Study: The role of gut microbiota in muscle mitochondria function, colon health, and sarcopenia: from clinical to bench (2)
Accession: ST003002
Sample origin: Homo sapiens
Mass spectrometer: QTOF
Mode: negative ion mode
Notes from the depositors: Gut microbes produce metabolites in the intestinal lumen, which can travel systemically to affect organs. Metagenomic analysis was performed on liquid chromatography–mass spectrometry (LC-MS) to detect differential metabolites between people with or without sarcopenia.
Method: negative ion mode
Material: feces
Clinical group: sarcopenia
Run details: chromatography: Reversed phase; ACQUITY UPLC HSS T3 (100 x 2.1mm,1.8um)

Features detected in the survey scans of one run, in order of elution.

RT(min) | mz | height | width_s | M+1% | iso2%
4.99 | 625.325 | 3.5e2 | 9 | - | -
5.00 | 137.061 | 5.6e2 | 3 | - | -
5.00 | 359.206 | 2.7e2 | 4 | - | -
5.01 | 391.870 | 1.9e3 | 4 | - | -
5.01 | 237.117 | 5.3e2 | 4 | - | -
5.01 | 455.077 | 3.9e2 | 2 | - | -
5.01 | 285.041 | 3.6e2 | 6 | - | -
5.01 | 575.286 | 3.3e2 | 2 | - | -
5.01 | 463.207 | 3.3e2 | 2 | - | -
5.02 | 385.883 | 8.1e2 | 5 | - | -
5.02 | 579.939 | 6.9e2 | 2 | - | -
5.02 | 581.937 | 3.9e2 | 2 | - | -
5.03 | 241.014 | 9.9e2 | 4 | - | -
5.03 | 299.056 | 8.9e2 | 3 | - | -
5.03 | 379.186 | 5.5e2 | 3 | - | -
5.03 | 673.227 | 5.4e2 | 4 | - | -
5.03 | 705.368 | 4.9e2 | 8 | - | -
5.03 | 229.144 | 3.7e2 | 12 | - | -
5.03 | 414.894 | 3.7e2 | 4 | - | -
5.03 | 514.891 | 3.0e2 | 2 | - | -
5.03 | 223.095 | 7.9e2 | 10 | - | -
5.03 | 361.954 | 4.9e2 | 8 | - | -
5.04 | 250.145 | 5.8e2 | 2 | - | -
5.04 | 501.214 | 5.7e2 | 4 | - | -
5.04 | 425.184 | 3.4e2 | 4 | - | -
5.05 | 483.190 | 1.4e3 | 7 | - | -
5.05 | 245.139 | 1.2e3 | 3 | - | -
5.05 | 565.321 | 6.3e2 | 8 | - | -
5.05 | 453.143 | 5.6e2 | 5 | - | -
5.05 | 247.155 | 3.2e2 | 5 | - | -
5.06 | 273.170 | 1.5e3 | 5 | - | -
5.06 | 335.154 | 3.8e2 | 6 | - | -
5.07 | 417.922 | 9.4e2 | 3 | - | -
5.07 | 385.168 | 6.7e2 | 7 | - | -
5.07 | 673.342 | 6.3e2 | 7 | - | -
5.07 | 581.165 | 5.8e2 | 3 | - | -
5.07 | 437.184 | 3.8e2 | 5 | - | -
5.08 | 381.946 | 1.0e3 | 4 | - | -
5.08 | 293.058 | 9.0e2 | 3 | - | -
5.08 | 383.943 | 8.1e2 | 3 | - | -
5.08 | 419.920 | 7.9e2 | 3 | - | -
5.08 | 353.928 | 5.9e2 | 2 | - | -
5.08 | 135.046 | 4.3e2 | 3 | - | -
5.08 | 508.168 | 3.7e2 | 5 | - | -
5.08 | 215.069 | 3.5e2 | 2 | - | -
5.08 | 317.951 | 3.4e2 | 3 | - | -
5.08 | 660.320 | 3.2e2 | 4 | - | -
5.08 | 243.899 | 2.8e2 | 2 | - | -
5.08 | 197.903 | 3.1e2 | 4 | - | -
5.09 | 141.868 | 1.0e3 | 20 | - | -
5.09 | 616.201 | 6.2e2 | 3 | - | -
5.09 | 255.066 | 5.1e2 | 7 | - | -
5.09 | 429.194 | 4.0e2 | 6 | - | -
5.09 | 319.123 | 3.5e2 | 4 | - | -
5.09 | 553.208 | 3.1e2 | 2 | - | -
5.09 | 363.143 | 3.1e2 | 2 | - | -
5.10 | 689.337 | 5.0e2 | 13 | - | -
5.10 | 346.129 | 4.1e2 | 2 | - | -
5.10 | 113.989 | 3.5e2 | 8 | - | -
5.11 | 213.113 | 7.0e2 | 5 | - | -
5.11 | 429.158 | 4.6e2 | 5 | - | -
5.11 | 201.024 | 3.5e2 | 9 | - | -
5.11 | 674.345 | 3.2e2 | 3 | - | -
5.11 | 158.847 | 2.8e2 | 6 | - | -
5.12 | 450.296 | 7.7e2 | 9 | - | -
5.12 | 513.293 | 3.3e2 | 4 | - | -
5.13 | 359.168 | 6.9e2 | 2 | - | -
5.13 | 443.174 | 4.7e2 | 13 | - | -
5.13 | 463.207 | 1.1e3 | 4 | - | -
5.13 | 484.207 | 9.3e2 | 7 | 45 | -
5.13 | 502.218 | 7.0e2 | 3 | - | -
5.13 | 178.834 | 5.5e2 | 55 | - | -
5.13 | 540.149 | 5.5e2 | 4 | - | -
5.14 | 329.102 | 6.5e2 | 3 | - | -
5.14 | 304.077 | 6.4e2 | 3 | - | -
5.15 | 367.139 | 1.3e3 | 3 | - | -
5.15 | 537.121 | 1.2e3 | 3 | 49 | -
5.15 | 495.259 | 1.1e3 | 3 | - | -
5.15 | 333.207 | 6.6e2 | 3 | - | -
5.15 | 558.254 | 5.3e2 | 2 | - | -
5.15 | 323.186 | 4.8e2 | 2 | - | -
5.15 | 468.204 | 4.7e2 | 9 | - | -
5.15 | 521.096 | 3.0e2 | 2 | - | -
5.16 | 447.204 | 1.6e3 | 3 | 32 | -
5.16 | 414.176 | 1.1e3 | 4 | - | -
5.16 | 415.177 | 1.0e3 | 18 | - | -
5.16 | 395.130 | 4.4e2 | 2 | - | -
5.16 | 512.020 | 4.0e2 | 2 | - | -
5.16 | 315.049 | 3.9e2 | 3 | - | -
5.16 | 514.018 | 3.8e2 | 2 | - | -
5.16 | 693.331 | 3.1e2 | 3 | - | -
5.17 | 475.945 | 5.2e2 | 2 | - | -
5.17 | 633.290 | 5.1e2 | 4 | - | -
5.17 | 311.092 | 4.7e2 | 3 | - | -
5.18 | 374.088 | 1.0e3 | 4 | - | -
5.18 | 422.144 | 9.8e2 | 3 | - | -
5.18 | 415.215 | 6.6e2 | 4 | - | -
5.18 | 427.099 | 6.4e2 | 3 | - | -
5.18 | 473.948 | 5.5e2 | 3 | - | -
5.18 | 197.903 | 2.8e2 | 4 | - | -
5.18 | 349.084 | 1.2e3 | 3 | - | -
5.18 | 115.077 | 5.5e2 | 4 | - | -
5.18 | 675.242 | 5.3e2 | 3 | 57 | -
5.19 | 176.837 | 5.4e2 | 49 | - | -
5.19 | 489.320 | 4.0e2 | 3 | - | -
5.19 | 299.095 | 3.0e2 | 4 | - | -
5.20 | 483.234 | 6.0e2 | 7 | - | -
5.20 | 224.062 | 5.9e2 | 13 | - | -
5.20 | 203.832 | 3.8e2 | 6 | - | -
5.20 | 413.163 | 3.3e2 | 5 | - | -
5.21 | 271.155 | 1.9e3 | 4 | - | -
5.21 | 657.346 | 9.3e2 | 4 | - | -
5.21 | 466.195 | 4.4e2 | 6 | - | -
5.21 | 383.149 | 3.8e2 | 5 | - | -
5.22 | 293.139 | 9.6e2 | 3 | - | -
5.22 | 328.119 | 4.9e2 | 3 | - | -
5.22 | 510.124 | 3.7e2 | 2 | - | -
5.22 | 249.112 | 2.8e2 | 3 | - | -
5.22 | 375.274 | 7.9e2 | 4 | - | -
5.22 | 281.139 | 6.0e2 | 3 | - | -
5.22 | 705.369 | 5.9e2 | 8 | - | -
5.22 | 438.269 | 3.4e2 | 2 | - | -
5.23 | 308.119 | 4.3e2 | 10 | - | -
5.23 | 125.874 | 3.0e2 | 8 | - | -
5.24 | 171.103 | 1.7e3 | 33 | - | -
5.24 | 227.129 | 1.2e3 | 3 | - | -
5.24 | 255.066 | 1.2e3 | 6 | - | -
5.24 | 528.034 | 7.8e2 | 3 | - | -
5.24 | 403.170 | 4.9e2 | 2 | - | -
5.24 | 686.233 | 4.2e2 | 3 | - | -
5.24 | 241.144 | 3.0e2 | 8 | - | -
5.25 | 428.192 | 1.9e3 | 3 | 30 | -
5.25 | 401.172 | 1.4e3 | 3 | - | -
5.25 | 526.037 | 7.8e2 | 3 | - | -
5.25 | 331.118 | 6.1e2 | 3 | - | -
5.25 | 588.277 | 5.3e2 | 2 | 57 | -
5.25 | 486.223 | 4.5e2 | 4 | - | -
5.25 | 394.113 | 4.1e2 | 2 | - | -
5.25 | 324.132 | 3.9e2 | 10 | - | -
5.25 | 514.891 | 2.9e2 | 9 | - | -
5.26 | 383.126 | 1.6e3 | 3 | - | -
5.26 | 385.126 | 6.6e2 | 3 | - | -
5.26 | 507.990 | 5.8e2 | 2 | - | -
5.26 | 463.269 | 4.7e2 | 2 | - | -
5.26 | 229.144 | 3.7e2 | 12 | - | -
5.26 | 981.014 | 3.3e2 | 3 | - | -
5.27 | 463.139 | 1.3e3 | 4 | 30 | -
5.27 | 431.180 | 1.2e3 | 7 | 23 | -
5.27 | 323.186 | 5.8e2 | 3 | - | -
5.27 | 487.233 | 5.6e2 | 2 | - | -
5.27 | 304.118 | 4.4e2 | 3 | - | -
5.27 | 523.194 | 3.6e2 | 2 | - | -
5.27 | 405.263 | 3.1e2 | 4 | - | -
5.27 | 659.327 | 9.9e2 | 10 | 51 | -
5.27 | 586.191 | 6.7e2 | 4 | - | -
5.27 | 750.238 | 4.7e2 | 3 | - | -
5.28 | 351.137 | 1.3e3 | 4 | - | -
5.28 | 470.108 | 1.3e3 | 6 | 34 | -
5.28 | 381.227 | 9.2e2 | 3 | - | -
5.28 | 687.240 | 7.1e2 | 4 | - | -
5.28 | 605.295 | 6.1e2 | 5 | - | -
5.28 | 530.116 | 4.2e2 | 2 | - | -
5.28 | 297.038 | 3.9e2 | 3 | - | -
5.28 | 405.098 | 3.8e2 | 4 | - | -
5.28 | 203.832 | 3.3e2 | 3 | - | -
5.29 | 307.072 | 1.1e3 | 4 | - | -
5.29 | 351.135 | 1.1e3 | 4 | - | -
5.29 | 353.134 | 4.3e2 | 2 | - | -
5.29 | 585.306 | 4.2e2 | 15 | - | -
5.29 | 429.153 | 3.3e2 | 2 | - | -
5.30 | 168.030 | 7.0e2 | 13 | - | -
5.30 | 370.066 | 5.3e2 | 3 | - | -
5.30 | 257.139 | 4.4e2 | 4 | - | -
5.30 | 443.090 | 3.5e2 | 4 | - | -
5.30 | 220.845 | 3.3e2 | 5 | - | -
5.31 | 373.185 | 1.4e3 | 4 | - | -
5.31 | 583.293 | 9.2e2 | 5 | 42 | -
5.31 | 407.137 | 8.4e2 | 3 | - | -
5.31 | 674.328 | 7.5e2 | 4 | 66 | -
5.31 | 492.295 | 6.9e2 | 11 | 50 | -
5.31 | 201.025 | 3.5e2 | 4 | - | -
5.31 | 409.135 | 3.5e2 | 3 | - | -
5.32 | 437.147 | 1.0e3 | 4 | - | -
5.32 | 127.077 | 6.1e2 | 3 | - | -
5.32 | 413.163 | 4.2e2 | 7 | - | -
5.32 | 584.176 | 3.6e2 | 2 | - | -
5.32 | 421.258 | 6.4e2 | 4 | - | -
5.33 | 307.049 | 8.7e2 | 4 | - | -
5.33 | 607.177 | 8.5e2 | 3 | 36 | -
5.33 | 519.164 | 3.4e2 | 2 | - | -
5.34 | 654.025 | 1.5e3 | 3 | 31 | 81
5.34 | 491.169 | 1.3e3 | 4 | 39 | -
5.34 | 618.050 | 1.1e3 | 4 | - | -
5.34 | 591.152 | 9.9e2 | 4 | - | -
5.34 | 620.047 | 7.7e2 | 3 | - | -
5.34 | 582.074 | 4.6e2 | 3 | - | -
5.34 | 658.020 | 4.3e2 | 3 | - | -
5.34 | 625.322 | 3.7e2 | 7 | - | -
5.34 | 311.898 | 3.5e2 | 2 | - | -
5.34 | 387.192 | 3.3e2 | 9 | - | -
